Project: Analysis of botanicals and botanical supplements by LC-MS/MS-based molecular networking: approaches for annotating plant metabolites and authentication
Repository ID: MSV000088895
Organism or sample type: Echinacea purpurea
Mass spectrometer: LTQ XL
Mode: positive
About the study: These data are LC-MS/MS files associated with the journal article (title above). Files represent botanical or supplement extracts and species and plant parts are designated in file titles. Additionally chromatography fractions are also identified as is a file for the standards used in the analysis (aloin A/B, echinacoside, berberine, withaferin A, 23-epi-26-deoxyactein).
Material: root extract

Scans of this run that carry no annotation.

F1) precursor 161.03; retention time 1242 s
132.94 : 100; 104.92 : 55; 161.06 : 39; 143.00 : 36; 144.09 : 29; 119.02 : 21; 88.28 : 11; 131.15 : 8; 134.10 : 7; 90.82 : 3

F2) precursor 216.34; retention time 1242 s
159.98 : 100; 216.06 : 22; 144.96 : 14; 142.99 : 13; 188.09 : 13; 159.16 : 10; 132.89 : 9; 174.02 : 9; 200.99 : 7; 173.12 : 6

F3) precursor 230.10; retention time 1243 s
130.87 : 100; 173.99 : 91; 128.91 : 66; 145.95 : 46; 131.89 : 35; 156.96 : 32; 90.87 : 25; 187.97 : 24; 202.05 : 19; 155.92 : 16

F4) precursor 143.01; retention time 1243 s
127.93 : 100; 143.00 : 45; 114.95 : 13; 126.89 : 9

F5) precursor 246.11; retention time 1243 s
146.04 : 100; 146.95 : 96; 144.96 : 84; 190.00 : 76; 117.93 : 72; 188.99 : 48; 116.93 : 46; 118.98 : 42; 143.88 : 36; 173.01 : 34

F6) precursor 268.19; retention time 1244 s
250.19 : 100; 151.10 : 30; 108.95 : 20; 148.98 : 15; 211.09 : 14; 94.87 : 11; 268.33 : 11; 210.15 : 10; 122.87 : 10; 96.90 : 8

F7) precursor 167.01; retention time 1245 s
109.91 : 100; 151.93 : 58; 56.86 : 35; 67.79 : 33; 110.86 : 17; 66.88 : 16; 138.01 : 10; 99.76 : 9; 138.94 : 7; 124.94 : 7

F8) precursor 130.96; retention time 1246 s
130.81 : 100; 90.82 : 64; 115.83 : 17; 102.83 : 9; 114.91 : 7; 128.92 : 2

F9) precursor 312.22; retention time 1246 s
284.21 : 100; 294.23 : 37; 164.07 : 16; 252.23 : 15; 269.33 : 15; 256.02 : 15; 132.79 : 15; 266.20 : 13; 146.97 : 12; 253.29 : 11

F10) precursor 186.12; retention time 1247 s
186.01 : 100; 167.95 : 43; 158.01 : 29; 169.03 : 24; 170.96 : 23; 140.86 : 11; 143.96 : 10; 166.82 : 10; 142.84 : 9; 129.94 : 5

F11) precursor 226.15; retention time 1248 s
169.98 : 100; 226.09 : 55; 183.05 : 43; 184.04 : 30; 155.01 : 28; 209.03 : 28; 182.04 : 21; 211.11 : 16; 152.99 : 14; 197.07 : 13

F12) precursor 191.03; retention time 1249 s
134.94 : 100; 133.95 : 52; 190.95 : 47; 162.92 : 35; 72.00 : 24; 117.91 : 20; 92.01 : 16; 147.80 : 13; 146.76 : 10; 172.77 : 10

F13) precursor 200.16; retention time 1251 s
143.99 : 100; 200.05 : 70; 116.96 : 18; 171.99 : 14; 158.02 : 12; 184.59 : 9; 142.87 : 7; 157.20 : 7; 173.02 : 5; 170.94 : 5

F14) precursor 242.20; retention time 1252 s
185.98 : 100; 168.89 : 37; 171.10 : 17; 242.26 : 10; 214.20 : 8; 192.31 : 7; 224.39 : 6; 158.11 : 5; 164.11 : 4; 131.03 : 4

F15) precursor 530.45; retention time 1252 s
486.45 : 100; 498.33 : 66; 512.43 : 46; 502.54 : 30; 495.85 : 25; 410.54 : 20; 494.60 : 20; 513.21 : 20; 386.22 : 19; 340.23 : 17

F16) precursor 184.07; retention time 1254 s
184.04 : 100; 154.89 : 42; 169.01 : 40; 166.87 : 36; 167.98 : 21; 131.19 : 17; 170.06 : 6; 156.91 : 5

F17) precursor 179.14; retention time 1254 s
179.05 : 100; 160.98 : 23; 149.97 : 19; 122.91 : 13; 136.11 : 12; 165.19 : 7; 121.99 : 7; 95.95 : 4

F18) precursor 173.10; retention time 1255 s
172.95 : 100; 145.03 : 60; 143.78 : 27; 156.11 : 20; 129.88 : 16; 131.02 : 10; 157.94 : 9; 128.92 : 8; 154.98 : 6; 146.05 : 5

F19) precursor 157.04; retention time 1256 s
156.83 : 100; 129.02 : 98; 128.39 : 30; 141.92 : 26; 130.05 : 4; 126.71 : 4

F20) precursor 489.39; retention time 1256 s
471.30 : 100; 416.14 : 35; 398.23 : 30; 246.21 : 18; 244.19 : 18; 271.32 : 15; 317.23 : 14; 415.12 : 14; 245.12 : 13; 360.38 : 12

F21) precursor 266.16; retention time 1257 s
188.96 : 100; 266.23 : 46; 164.75 : 30; 130.87 : 24; 193.15 : 15; 191.08 : 14; 145.76 : 13; 233.90 : 12; 249.30 : 12; 123.85 : 11

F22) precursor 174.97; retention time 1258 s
132.04 : 100; 146.93 : 51; 147.83 : 47; 131.08 : 42; 174.99 : 41; 129.85 : 33; 157.14 : 24; 133.93 : 21; 132.73 : 18; 160.07 : 12

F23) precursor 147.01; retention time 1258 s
118.88 : 100; 129.01 : 61; 104.92 : 60; 146.94 : 31; 90.93 : 19; 66.85 : 15; 68.80 : 12; 105.80 : 11; 106.85 : 5; 132.02 : 5

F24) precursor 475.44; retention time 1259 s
457.30 : 100; 402.27 : 22; 301.30 : 12; 439.39 : 12; 255.02 : 9; 447.20 : 8; 346.15 : 8; 434.24 : 8; 259.17 : 7; 348.38 : 7

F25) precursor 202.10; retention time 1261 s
145.95 : 100; 132.00 : 47; 202.03 : 38; 159.91 : 12; 174.00 : 12; 187.10 : 11; 159.14 : 8; 183.97 : 8; 129.04 : 7; 116.85 : 7

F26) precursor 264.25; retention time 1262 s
147.01 : 100; 246.24 : 87; 145.01 : 79; 191.08 : 69; 165.17 : 55; 163.00 : 47; 264.05 : 37; 207.99 : 36; 118.91 : 34; 184.16 : 30

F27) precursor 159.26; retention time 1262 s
130.88 : 100; 158.91 : 38; 131.93 : 17; 143.93 : 16; 141.02 : 12; 130.25 : 12; 116.91 : 10; 128.95 : 9; 91.01 : 8; 143.00 : 4

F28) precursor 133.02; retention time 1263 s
104.98 : 100; 132.98 : 34; 90.88 : 13; 117.90 : 8; 115.98 : 5; 114.94 : 4; 88.90 : 3; 92.92 : 3; 54.82 : 3; 116.89 : 2

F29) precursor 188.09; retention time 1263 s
160.95 : 100; 142.90 : 94; 170.97 : 70; 159.93 : 62; 145.00 : 61; 169.94 : 53; 188.01 : 47; 145.92 : 23; 131.89 : 23; 116.86 : 19

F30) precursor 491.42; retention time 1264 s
418.28 : 100; 473.27 : 94; 417.35 : 54; 435.27 : 37; 390.34 : 35; 345.25 : 33; 317.17 : 30; 344.30 : 24; 327.19 : 23; 299.12 : 22

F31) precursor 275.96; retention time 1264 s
189.00 : 100; 160.98 : 60; 258.15 : 46; 120.83 : 46; 154.04 : 45; 206.12 : 43; 144.96 : 40; 163.09 : 39; 146.91 : 37; 234.10 : 33

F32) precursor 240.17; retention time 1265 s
182.98 : 100; 240.12 : 90; 108.99 : 86; 94.93 : 72; 80.90 : 25; 123.08 : 23; 184.07 : 16; 165.06 : 15; 82.83 : 10; 194.15 : 7

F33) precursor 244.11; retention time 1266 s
130.93 : 100; 144.97 : 72; 90.81 : 44; 128.95 : 42; 187.95 : 41; 174.07 : 40; 116.92 : 34; 142.90 : 21; 171.01 : 17; 216.04 : 17

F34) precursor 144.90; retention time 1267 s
116.87 : 100; 145.00 : 41; 103.66 : 23; 129.98 : 20; 104.93 : 15; 90.90 : 8; 129.01 : 6; 127.83 : 3

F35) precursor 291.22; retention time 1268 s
273.24 : 100; 249.15 : 47; 291.20 : 28; 144.85 : 18; 118.95 : 14; 263.16 : 13; 147.01 : 12; 130.99 : 11; 157.11 : 10; 161.11 : 9

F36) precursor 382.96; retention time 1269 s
351.12 : 100; 368.20 : 91; 323.14 : 43; 319.18 : 30; 336.21 : 28; 291.13 : 27; 365.30 : 18; 350.15 : 16; 263.10 : 14; 364.19 : 14

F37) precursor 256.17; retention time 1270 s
170.97 : 100; 144.87 : 77; 200.01 : 68; 142.93 : 63; 127.91 : 54; 116.84 : 34; 188.03 : 30; 128.94 : 20; 152.93 : 16; 156.96 : 14

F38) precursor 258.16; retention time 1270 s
202.11 : 100; 116.92 : 67; 130.91 : 55; 156.91 : 52; 128.91 : 39; 185.00 : 30; 159.02 : 28; 142.96 : 22; 230.09 : 16; 174.04 : 15

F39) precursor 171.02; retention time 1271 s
142.93 : 100; 127.91 : 45; 152.97 : 33; 128.88 : 11; 170.99 : 9; 114.91 : 8; 126.93 : 6; 155.93 : 5; 140.86 : 5; 124.91 : 4

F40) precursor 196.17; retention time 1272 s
139.97 : 100; 122.75 : 82; 96.93 : 56; 94.87 : 43; 196.06 : 23; 153.98 : 20; 178.14 : 17; 154.90 : 13; 68.90 : 12; 73.93 : 11

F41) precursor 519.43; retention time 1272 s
501.32 : 100; 446.39 : 29; 487.18 : 19; 417.31 : 15; 385.29 : 14; 384.13 : 13; 428.35 : 12; 432.42 : 12; 473.36 : 11; 461.33 : 10

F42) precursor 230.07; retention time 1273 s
130.89 : 100; 174.00 : 83; 128.90 : 63; 145.95 : 41; 90.95 : 31; 131.90 : 30; 156.98 : 27; 188.02 : 20; 156.01 : 16; 202.15 : 16

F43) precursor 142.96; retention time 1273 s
127.92 : 100; 142.94 : 26; 126.88 : 14; 114.85 : 10; 124.79 : 3

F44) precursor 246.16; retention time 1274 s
146.91 : 100; 144.99 : 91; 104.90 : 72; 118.91 : 55; 172.98 : 49; 90.82 : 45; 116.88 : 37; 167.03 : 36; 130.93 : 33; 189.99 : 29

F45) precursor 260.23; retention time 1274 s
204.05 : 100; 185.99 : 61; 187.00 : 51; 130.93 : 43; 242.09 : 40; 160.99 : 39; 158.91 : 39; 232.20 : 36; 117.14 : 27; 131.95 : 26

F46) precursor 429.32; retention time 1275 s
208.89 : 100; 203.22 : 59; 147.02 : 20; 411.27 : 14; 194.01 : 10; 132.95 : 8; 161.00 : 7; 221.00 : 7; 340.94 : 5; 261.18 : 4

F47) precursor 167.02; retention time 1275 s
152.02 : 100; 67.89 : 52; 56.77 : 42; 110.89 : 28; 148.99 : 26; 109.89 : 23; 124.95 : 20; 138.95 : 19; 99.87 : 16; 167.07 : 15

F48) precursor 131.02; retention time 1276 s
130.98 : 100; 90.90 : 40; 102.89 : 18; 115.93 : 11; 73.96 : 3; 114.85 : 2; 127.92 : 1

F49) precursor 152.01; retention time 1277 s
151.85 : 100; 95.73 : 94; 108.97 : 7; 124.01 : 6; 134.05 : 5; 109.81 : 3; 137.12 : 3; 107.03 : 2

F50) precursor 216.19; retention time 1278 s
159.95 : 100; 216.12 : 22; 142.94 : 16; 144.99 : 16; 174.01 : 11; 188.10 : 10; 201.22 : 8; 187.24 : 7; 173.06 : 7; 131.97 : 6

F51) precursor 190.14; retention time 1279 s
144.94 : 100; 173.05 : 82; 133.99 : 59; 172.05 : 54; 162.10 : 25; 148.06 : 25; 190.04 : 24; 155.01 : 19; 130.98 : 15; 147.01 : 13

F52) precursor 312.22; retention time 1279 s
294.16 : 100; 284.11 : 36; 238.94 : 28; 270.23 : 24; 211.92 : 19; 213.11 : 17; 203.02 : 15; 256.22 : 13; 192.87 : 12; 279.40 : 11

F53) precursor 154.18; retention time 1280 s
97.83 : 100; 154.01 : 62; 80.84 : 18; 149.86 : 6; 126.09 : 4; 71.96 : 3; 151.01 : 3; 54.90 : 2; 74.01 : 2; 112.00 : 2

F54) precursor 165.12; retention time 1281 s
108.92 : 100; 121.91 : 83; 165.02 : 34; 122.97 : 17; 150.01 : 9; 137.00 : 4; 147.04 : 3; 82.01 : 2

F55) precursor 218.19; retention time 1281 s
162.00 : 100; 218.18 : 67; 144.95 : 43; 175.97 : 25; 119.02 : 18; 162.96 : 15; 146.87 : 14; 148.06 : 9; 104.91 : 9; 176.90 : 8

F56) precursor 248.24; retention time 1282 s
148.96 : 100; 147.00 : 96; 147.92 : 87; 175.05 : 81; 145.96 : 60; 173.97 : 51; 105.88 : 44; 144.87 : 41; 119.91 : 35; 131.92 : 28

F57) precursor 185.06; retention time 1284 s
157.04 : 100; 170.05 : 68; 185.00 : 39; 142.97 : 26; 167.00 : 24; 168.08 : 23; 170.89 : 15; 128.82 : 12; 106.86 : 10; 182.82 : 8

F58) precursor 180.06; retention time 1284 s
109.93 : 100; 80.87 : 86; 123.96 : 70; 107.06 : 30; 180.06 : 26; 151.97 : 22; 56.88 : 20; 66.92 : 13; 95.86 : 10; 70.91 : 7

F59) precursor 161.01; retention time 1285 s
161.14 : 100; 132.91 : 78; 105.09 : 40; 142.84 : 36; 143.96 : 25; 129.23 : 22; 146.09 : 16; 127.93 : 10; 133.98 : 8; 118.97 : 8

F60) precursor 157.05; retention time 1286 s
129.01 : 100; 157.00 : 78; 141.98 : 60; 127.97 : 8; 114.88 : 5; 141.02 : 4
